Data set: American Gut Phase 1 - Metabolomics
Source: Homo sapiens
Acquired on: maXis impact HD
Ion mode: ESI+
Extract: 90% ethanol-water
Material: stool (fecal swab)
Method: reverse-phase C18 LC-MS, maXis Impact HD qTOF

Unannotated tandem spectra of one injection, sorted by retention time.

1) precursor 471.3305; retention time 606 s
130.1372  15 | 153.0315  6 | 209.8059  4 | 222.9807  5 | 223.1268  9 | 273.1054  8 | 318.8006  6 | 349.1600  4 | 468.5263  6 | 471.3298  100

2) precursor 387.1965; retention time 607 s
125.1307  4 | 338.3389  5 | 341.1982  9 | 371.2314  6 | 385.2588  13 | 387.1992  100

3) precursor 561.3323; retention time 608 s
123.1161  3 | 124.0833  11 | 125.0777  11 | 179.1403  8 | 182.9159  6 | 255.2191  4 | 282.2695  5 | 283.2643  5 | 326.9030  3 | 333.1009  5 | 415.2213  6 | 471.2976  5 | 515.3015  8 | 516.3265  4 | 525.3425  5 | 539.9161  4 | 541.2311  4 | 541.3213  4 | 542.6528  7 | 546.5131  5 | 558.3887  3 | 558.5071  3 | 558.9750  4 | 559.3804  70 | 559.4580  5 | 559.5110  14 | 559.5552  5 | 561.3259  100

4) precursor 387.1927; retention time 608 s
253.0170  4 | 282.2844  7 | 312.2980  5 | 340.1324  4 | 341.1969  3 | 370.4031  6 | 371.2203  7 | 385.2546  28 | 387.1972  100

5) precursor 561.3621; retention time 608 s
88.0449  18 | 111.1169  7 | 125.0828  8 | 141.0412  7 | 175.1311  8 | 181.1224  6 | 206.9114  8 | 266.2760  9 | 310.3096  13 | 317.1588  12 | 458.2723  6 | 515.3144  16 | 558.1832  7 | 559.3814  100 | 559.5093  34

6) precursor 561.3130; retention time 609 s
81.0294  8 | 125.0940  5 | 237.1080  7 | 281.2372  6 | 282.2829  6 | 284.2650  6 | 298.2737  6 | 301.0049  6 | 310.3134  11 | 325.8635  7 | 327.7400  5 | 411.2613  5 | 445.1285  6 | 458.2739  5 | 469.2995  5 | 473.2716  8 | 491.8293  9 | 498.5030  5 | 499.3525  4 | 515.3204  16 | 536.9877  5 | 557.5561  8 | 558.3730  5 | 559.3261  4 | 559.3799  100 | 559.5096  8

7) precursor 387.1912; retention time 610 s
177.1097  15 | 237.1475  28 | 256.7943  15 | 283.1411  12 | 299.1427  23 | 321.1602  19 | 339.3507  14 | 340.9734  18 | 341.1911  47 | 371.2231  19 | 385.1988  14 | 385.2593  100

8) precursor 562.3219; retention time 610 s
128.1151  9 | 133.0632  7 | 175.1297  11 | 204.1839  8 | 208.7860  7 | 220.8825  14 | 252.2719  11 | 264.2686  11 | 264.9723  11 | 282.2729  10 | 310.3126  16 | 330.8181  8 | 457.2834  18 | 459.2784  18 | 475.3049  10 | 515.2642  9 | 515.3275  12 | 516.3300  18 | 523.5664  8 | 526.5966  9 | 559.2115  9 | 559.2667  10 | 559.3860  100 | 559.4550  9 | 559.5182  29 | 559.7012  8 | 560.3913  72 | 560.5148  9

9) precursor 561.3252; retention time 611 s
124.0848  4 | 280.2628  4 | 303.2340  4 | 361.1649  5 | 460.4092  4 | 515.3206  5 | 559.3803  100 | 559.4626  5 | 559.5164  15 | 561.3282  89

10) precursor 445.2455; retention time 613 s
190.8971  5 | 200.9069  4 | 208.1387  3 | 342.1936  5 | 384.2416  4 | 399.2400  7 | 425.3275  3 | 443.2964  11 | 443.3273  14 | 443.3581  11 | 445.2408  100

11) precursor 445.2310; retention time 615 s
243.0247  24 | 251.1336  17 | 341.1917  17 | 369.1843  28 | 399.2393  47 | 400.2605  30 | 423.2239  17 | 442.3735  20 | 443.2333  15 | 443.3021  100

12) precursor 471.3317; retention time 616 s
89.0570  7 | 175.1044  12 | 289.1240  6 | 301.1710  5 | 348.2249  5 | 349.2144  6 | 364.8641  5 | 379.8054  4 | 426.8019  5 | 431.0042  4 | 448.9066  4 | 469.2440  10 | 469.3431  4 | 471.3270  100

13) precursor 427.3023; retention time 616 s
90.9766  19 | 133.9754  9 | 149.1358  6 | 165.0842  5 | 171.1397  9 | 257.7844  9 | 258.9070  7 | 292.1233  5 | 357.1488  8 | 383.2405  6 | 405.9221  6 | 421.0161  6 | 425.2113  8 | 425.2857  11 | 427.3030  100

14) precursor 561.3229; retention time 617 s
164.1495  4 | 168.0726  7 | 188.9564  4 | 189.1637  4 | 259.1968  5 | 309.2490  5 | 310.3070  4 | 392.3663  6 | 398.8264  4 | 479.3240  4 | 515.3186  8 | 542.9363  4 | 559.3274  6 | 559.3739  79 | 559.5123  16 | 561.3225  100

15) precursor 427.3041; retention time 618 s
90.9757  17 | 109.0986  8 | 161.1353  8 | 198.8791  7 | 312.8694  6 | 425.2893  15 | 427.3026  100

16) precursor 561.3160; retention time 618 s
95.0850  6 | 205.1329  5 | 206.8694  9 | 235.0496  4 | 247.2453  5 | 282.2773  6 | 367.1778  4 | 373.1064  5 | 437.1754  5 | 459.2487  8 | 469.3074  5 | 515.3167  6 | 517.3068  5 | 532.4075  7 | 558.5750  6 | 559.3013  6 | 559.3814  100 | 559.5217  30 | 561.3217  95

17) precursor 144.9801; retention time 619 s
121.9648  100 | 123.9627  5 | 131.9605  16 | 144.9814  26

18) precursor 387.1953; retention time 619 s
80.9466  6 | 89.0591  6 | 225.0434  4 | 248.8999  4 | 283.1543  8 | 319.1345  7 | 341.1998  5 | 342.1996  5 | 368.4012  7 | 385.2507  17 | 385.2864  24 | 387.1963  100

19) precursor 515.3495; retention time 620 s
90.9748  4 | 142.9348  8 | 273.7967  6 | 300.2914  5 | 316.8354  6 | 319.2602  5 | 325.1530  4 | 354.8137  6 | 392.1979  5 | 403.7785  7 | 411.3033  4 | 431.1849  4 | 449.1936  7 | 467.3573  4 | 469.3035  4 | 470.3170  8 | 489.3503  4 | 509.1159  5 | 511.8707  4 | 512.3743  9 | 512.4612  4 | 513.3507  4 | 513.3783  7 | 513.4669  5 | 513.5300  4 | 513.8238  4 | 515.3555  100

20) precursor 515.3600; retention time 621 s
80.9454  4 | 89.0583  5 | 99.0780  8 | 135.1070  4 | 157.0746  3 | 179.9833  6 | 181.8648  4 | 261.2507  3 | 308.8308  4 | 314.1693  3 | 373.2446  5 | 411.2592  3 | 421.4418  4 | 424.8102  3 | 428.2700  3 | 446.9727  3 | 468.3652  4 | 469.3141  10 | 489.7985  7 | 495.4435  3 | 511.3899  5 | 512.3411  5 | 512.3807  5 | 512.4827  3 | 513.3397  8 | 513.3889  11 | 515.3550  100

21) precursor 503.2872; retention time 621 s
127.0130  6 | 143.1024  3 | 205.1216  3 | 291.2266  4 | 335.8606  5 | 361.3786  6 | 368.9780  6 | 373.8464  3 | 399.2367  4 | 414.3977  7 | 457.2797  11 | 458.2779  4 | 459.3405  5 | 477.2300  4 | 501.2902  4 | 501.3231  5 | 501.3964  4 | 503.2828  100

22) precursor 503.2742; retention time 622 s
90.9733  23 | 218.1200  44 | 233.1771  32 | 399.2311  67 | 401.2470  36 | 457.2839  40 | 501.3140  100 | 501.4780  33

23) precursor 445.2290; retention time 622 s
101.0545  20 | 237.1105  21 | 246.0898  20 | 250.0400  29 | 263.1526  20 | 296.1960  20 | 354.1813  24 | 386.7518  22 | 389.6982  31 | 390.7082  48 | 399.2339  94 | 400.2394  31 | 427.2214  18 | 442.4850  34 | 443.2903  100 | 443.3408  44

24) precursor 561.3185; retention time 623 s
117.0899  5 | 177.2144  5 | 195.0179  4 | 239.1967  7 | 279.2697  8 | 282.2823  5 | 324.8693  6 | 341.2329  4 | 401.2266  7 | 457.2771  7 | 458.2599  8 | 473.2667  6 | 496.0187  5 | 515.3227  19 | 515.6246  4 | 522.2691  4 | 522.5652  4 | 558.3483  11 | 558.4156  4 | 559.3767  66 | 559.4388  10 | 559.5265  28 | 559.6281  4 | 561.3196  100

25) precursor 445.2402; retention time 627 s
247.1929  4 | 315.1613  6 | 341.1971  14 | 353.2290  11 | 354.1766  5 | 357.1916  7 | 383.9962  6 | 399.2400  22 | 404.9658  4 | 442.4480  4 | 443.2443  6 | 443.2895  30 | 443.3244  13 | 445.2466  100

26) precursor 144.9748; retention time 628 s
116.9685  7 | 121.9654  100 | 131.9604  20
